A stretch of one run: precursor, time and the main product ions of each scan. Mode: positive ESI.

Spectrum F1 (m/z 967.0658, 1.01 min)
strong (>30%): 922.007 923.017
medium (5-30%): 211.025 311.191 328.059 447.045 450.772 527.976 585.933 639.045 639.855 647.121 650.351 694.095 700.919 703.928 739.673 744.992 763.679 791.072 791.922 795.899 802.766 803.245 813.701 825.509 825.726 866.235 893.070 894.722 905.277 921.622 922.143 923.197 924.004 927.547

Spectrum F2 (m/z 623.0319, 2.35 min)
strong (>30%): 105.986 294.976 296.949 347.826 351.964 393.975 395.025 415.986 436.313 437.875 450.801 458.030 475.995 477.983 478.973 484.160 486.862 501.733 536.763 540.000 540.297 541.012 547.003 559.021
medium (5-30%): 426.963 610.773

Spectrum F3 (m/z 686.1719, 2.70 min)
strong (>30%): 112.052 476.091 477.097
medium (5-30%): 102.057 129.103 138.055 143.120 155.081 171.094 185.163 190.074 226.152 286.135 288.053 328.045 350.191 360.171 387.183 410.257 421.208 421.395 461.070 462.060 463.081 472.129 474.093 478.098 479.101 507.014 514.746 532.750 551.774 555.375 599.337 601.119 684.331

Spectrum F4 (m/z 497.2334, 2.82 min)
strong (>30%): 136.075 221.074 249.161 277.156
medium (5-30%): 86.094 101.075 102.061 113.055 131.124 141.063 152.056 156.078 159.094 184.074 188.079 189.096 191.109 213.120 226.120 250.157 268.128 284.126 293.114 300.175 312.174 334.157 343.008 359.115 364.147 383.219 400.146 402.483 406.237 409.198 471.218 487.915

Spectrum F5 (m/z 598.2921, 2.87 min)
strong (>30%): 428.200 513.236 513.738
medium (5-30%): 120.061 133.075 143.117 148.065 155.087 171.077 189.088 217.111 243.099 244.126 268.135 325.149 329.187 380.182 386.037 412.212 414.180 416.120 428.704 429.202 430.200 442.697 456.715 514.237 514.296 514.748 515.156 524.615 541.642 551.778 565.705 570.281 596.260

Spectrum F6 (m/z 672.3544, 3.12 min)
strong (>30%): 359.157
medium (5-30%): 86.059 110.072 129.067 152.060 187.143 213.161 215.141 217.076 218.108 226.117 227.123 263.087 296.200 298.170 305.092 316.134 323.199 341.153 342.129 343.129 360.164 384.185 453.104 458.221 468.017 511.755 547.249 559.303 563.273 566.182 580.269 588.086 638.894 670.353 672.353

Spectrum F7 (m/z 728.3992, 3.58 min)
strong (>30%): 371.191 728.402
medium (5-30%): 143.115 185.049 195.078 199.184 211.145 212.103 217.132 253.121 274.139 305.158 330.162 339.260 342.177 343.031 354.191 372.200 424.974 427.276 436.986 451.874 455.263 470.235 480.249 484.296 496.117 496.914 545.768 571.108 586.506 613.375 617.888 661.296 685.216 725.005

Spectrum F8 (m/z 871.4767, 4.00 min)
strong (>30%): 213.091 326.172 443.252
medium (5-30%): 152.059 184.155 229.117 233.167 298.134 306.166 316.151 327.174 339.129 365.111 401.137 401.239 425.250 439.258 444.250 447.121 453.304 472.263 474.244 479.787 520.231 603.139 625.034 640.740 641.349 653.330 654.408 695.966 708.973 736.367 754.404 755.405 871.487

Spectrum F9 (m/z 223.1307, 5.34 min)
strong (>30%): 179.061 180.068
medium (5-30%): 102.035 125.039 152.049 153.049 170.058 197.071 207.057
weak (<5%): 109.057 171.055 181.074 193.076 212.059

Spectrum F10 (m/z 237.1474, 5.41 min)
strong (>30%): 193.076 194.085
medium (5-30%): 91.057 116.064 118.858 118.927 128.051 128.984 129.056 132.168 139.017 143.072 152.051 153.051 156.903 159.068 166.064 166.903 167.074 168.076 172.076 179.062 180.070 182.081 184.077 184.925 190.925 192.073 194.152 195.091 196.097 205.073 207.051 222.078 223.074 226.073

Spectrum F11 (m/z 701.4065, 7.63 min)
strong (>30%): 184.073 315.104 701.407
medium (5-30%): 183.094 192.108 211.135 239.001 239.166 243.211 251.164 260.168 261.041 267.282 279.196 301.068 303.196 311.254 316.111 341.086 373.228 401.157 409.289 410.297 411.184 411.361 416.242 417.175 423.230 429.213 503.246 531.277 533.315 553.363 555.339 563.511 606.419

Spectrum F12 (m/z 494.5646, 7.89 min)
strong (>30%): 494.567
medium (5-30%): 107.052 123.130 135.121 145.103 149.097 155.007 156.975 175.116 180.070 181.047 184.074 197.063 201.160 203.105 239.050 273.183 284.287 297.248 298.314 307.158 326.226 327.199 328.819 333.282 335.205 339.212 350.288 371.175 379.183 439.841 442.785 447.251 448.462 491.372 492.325

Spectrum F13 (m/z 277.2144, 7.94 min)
strong (>30%): 149.024
medium (5-30%): 93.067 95.089 105.073 117.068 121.028 122.025 129.015 133.077 134.097 145.105 147.061 152.952 160.089 160.971 163.124 175.063 176.067 177.066 177.142 179.107 185.095 188.076 189.072 202.088 203.092 212.155 216.105 227.118 262.121 269.017 273.115 275.092 275.188 275.267

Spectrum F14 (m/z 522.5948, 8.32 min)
strong (>30%): 522.596
medium (5-30%): 69.948 129.094 145.120 147.119 149.056 153.129 162.133 172.094 183.048 184.074 201.070 214.088 214.903 255.174 261.224 264.270 265.177 265.271 267.133 269.184 271.327 275.043 306.208 332.021 352.266 357.734 363.256 388.232 391.376 393.277 463.346 487.380 492.135 502.414 520.485

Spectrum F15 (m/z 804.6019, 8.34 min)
strong (>30%): 177.112 184.074
medium (5-30%): 83.083 106.976 117.096 133.083 141.176 164.924 219.058 229.115 242.250 259.082 265.161 284.264 285.285 301.219 309.196 329.300 348.935 361.205 367.366 436.093 439.295 449.170 475.335 506.262 508.272 547.324 549.451 553.330 559.284 686.616 715.206 788.589 801.695 804.593

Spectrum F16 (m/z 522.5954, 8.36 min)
strong (>30%): 522.596
medium (5-30%): 85.037 137.099 140.071 148.085 153.026 166.111 177.119 179.897 182.162 184.076 192.999 205.127 233.073 264.274 265.281 271.203 276.079 280.306 292.167 296.310 305.252 309.164 313.971 321.162 328.283 386.159 389.259 439.904 465.342 475.370 479.278 483.347 485.972 515.558 518.496

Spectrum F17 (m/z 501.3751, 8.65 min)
strong (>30%): 501.376
medium (5-30%): 113.093 124.999 134.936 139.115 142.953 153.090 164.931 169.013 171.047 171.115 195.034 201.056 205.109 227.202 235.102 245.121 251.233 262.147 279.192 279.236 281.165 286.315 307.217 307.280 330.237 332.350 385.269 401.216 410.231 428.439 447.318 453.701 461.265 484.339 499.427

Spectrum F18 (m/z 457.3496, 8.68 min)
strong (>30%): 457.349
medium (5-30%): 93.071 101.069 109.107 125.097 130.063 135.119 139.110 162.077 170.993 172.003 177.008 177.169 184.082 187.148 201.014 205.081 235.212 251.161 252.236 265.213 281.212 309.220 317.153 319.227 334.016 343.226 344.232 353.095 357.208 363.298 375.342 390.338 403.330 412.293 454.422

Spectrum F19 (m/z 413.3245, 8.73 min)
strong (>30%): 413.322
medium (5-30%): 83.047 96.080 109.102 113.098 116.051 121.103 135.123 142.156 142.996 143.044 147.080 184.075 201.124 212.164 215.037 216.070 218.006 247.173 263.103 263.242 298.984 301.219 302.265 311.296 325.278 339.249 345.232 347.248 355.295 359.296 377.324 385.304 387.316 410.471 411.197

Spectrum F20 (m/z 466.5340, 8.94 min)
strong (>30%): 466.532
medium (5-30%): 95.091 114.093 117.064 136.121 149.098 152.149 159.117 160.973 177.164 195.081 195.106 203.193 212.097 223.104 233.997 234.161 242.176 242.290 252.148 255.286 259.236 287.177 318.978 326.201 333.279 372.194 390.299 396.354 397.273 404.137 419.309 422.302 423.193 448.328 461.824

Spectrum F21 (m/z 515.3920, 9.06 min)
strong (>30%): 515.393
medium (5-30%): 89.063 95.052 95.085 101.071 124.087 131.085 135.077 150.067 152.095 178.091 179.087 192.149 221.188 235.019 239.237 247.176 258.244 260.163 265.177 275.198 277.140 283.259 298.160 347.259 349.240 376.220 376.363 377.262 408.347 420.014 449.182 449.376 472.384 512.576 513.360

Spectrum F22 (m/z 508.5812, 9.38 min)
strong (>30%): 508.581
medium (5-30%): 85.101 121.101 124.085 126.070 137.130 139.073 140.071 141.063 142.078 146.984 155.148 174.079 189.117 211.143 251.133 252.274 253.165 254.287 273.095 282.318 283.346 285.149 294.318 347.256 369.336 376.757 397.372 418.386 443.258 473.400 475.457 490.539 492.544 506.294 506.351

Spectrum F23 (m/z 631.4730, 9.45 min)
strong (>30%): 631.477
medium (5-30%): 132.100 133.088 155.143 163.060 177.092 184.074 191.208 212.990 213.112 237.075 243.266 249.164 255.190 261.172 263.161 289.218 308.878 318.244 318.286 319.259 322.124 331.203 333.235 350.292 352.326 391.317 392.265 394.308 415.301 481.356 489.198 585.352 589.229 629.459 629.523

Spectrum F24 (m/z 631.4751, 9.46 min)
strong (>30%): 631.476
medium (5-30%): 85.062 107.087 150.070 165.114 168.076 184.074 202.033 204.086 211.068 237.127 257.102 259.095 264.265 265.197 268.118 319.227 321.231 322.139 337.275 349.233 349.259 350.292 360.164 375.242 381.179 385.234 386.214 401.189 404.396 431.254 469.231 541.416 585.645 628.457 628.507

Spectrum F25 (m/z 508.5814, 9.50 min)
strong (>30%): 508.579
medium (5-30%): 83.049 101.070 127.081 137.134 149.095 150.068 151.119 162.100 173.097 189.918 194.948 199.167 219.179 228.093 235.209 240.226 248.973 254.286 259.098 268.294 270.317 275.159 282.316 283.323 286.306 309.203 318.312 323.267 335.293 370.280 385.086 441.131 465.304 493.204 502.304

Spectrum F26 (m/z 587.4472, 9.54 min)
strong (>30%): 587.448
medium (5-30%): 97.098 121.024 124.087 135.049 144.082 151.148 159.120 166.118 184.072 198.102 205.084 212.124 227.205 234.146 246.143 250.148 251.158 252.157 260.162 291.159 295.223 300.285 328.207 351.316 377.270 378.097 379.284 424.003 451.304 506.352 519.892 527.287 539.378 584.371 585.597

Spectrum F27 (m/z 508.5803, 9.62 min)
strong (>30%): 508.579
medium (5-30%): 85.062 93.072 102.070 107.083 113.058 114.127 116.055 117.070 139.171 172.115 199.147 201.127 240.267 254.281 264.298 270.314 282.270 282.309 282.347 283.259 283.319 296.734 310.014 465.269 467.360 471.110 492.545 493.558 505.340 506.442 506.933
weak (<5%): 179.137 242.161 256.296 274.275

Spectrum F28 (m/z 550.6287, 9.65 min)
strong (>30%): 550.628
medium (5-30%): 93.072 100.849 107.091 137.092 149.032 149.134 151.148 153.077 184.074 188.090 196.087 206.122 209.972 212.089 227.205 231.138 261.182 266.256 267.155 277.167 288.191 304.263 309.021 322.224 352.177 380.244 413.298 422.392 436.379 509.362 513.470 534.566 547.391 548.369 548.497

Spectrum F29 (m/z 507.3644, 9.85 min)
strong (>30%): 85.103 95.082 110.108 111.091 124.085 147.066 152.088 163.109 164.154 185.017 211.091 240.233 251.202 254.283 258.290 259.108 264.267 265.255 266.172 268.825 282.314 286.312 293.204 311.269 333.308 415.111 419.362 431.312 459.391 462.162 463.345 465.184 492.555 493.561 505.389 507.368

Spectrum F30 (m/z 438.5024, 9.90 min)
strong (>30%): 438.502
medium (5-30%): 81.071 94.072 95.085 97.110 101.068 107.093 109.104 118.973 122.076 124.087 125.072 130.158 171.081 174.982 175.116 178.109 189.166 190.118 214.251 242.284 243.148 245.226 254.251 255.082 291.094 306.209 313.323 315.272 331.181 331.278 338.250 348.293 375.318 377.389 436.118

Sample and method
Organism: Pseudomonas aeruginosa
MS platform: maXis
Treatment: no bicarbonate (control)
Strain: PACF08
Project: Bicarbonate and Pseudomonas 3D
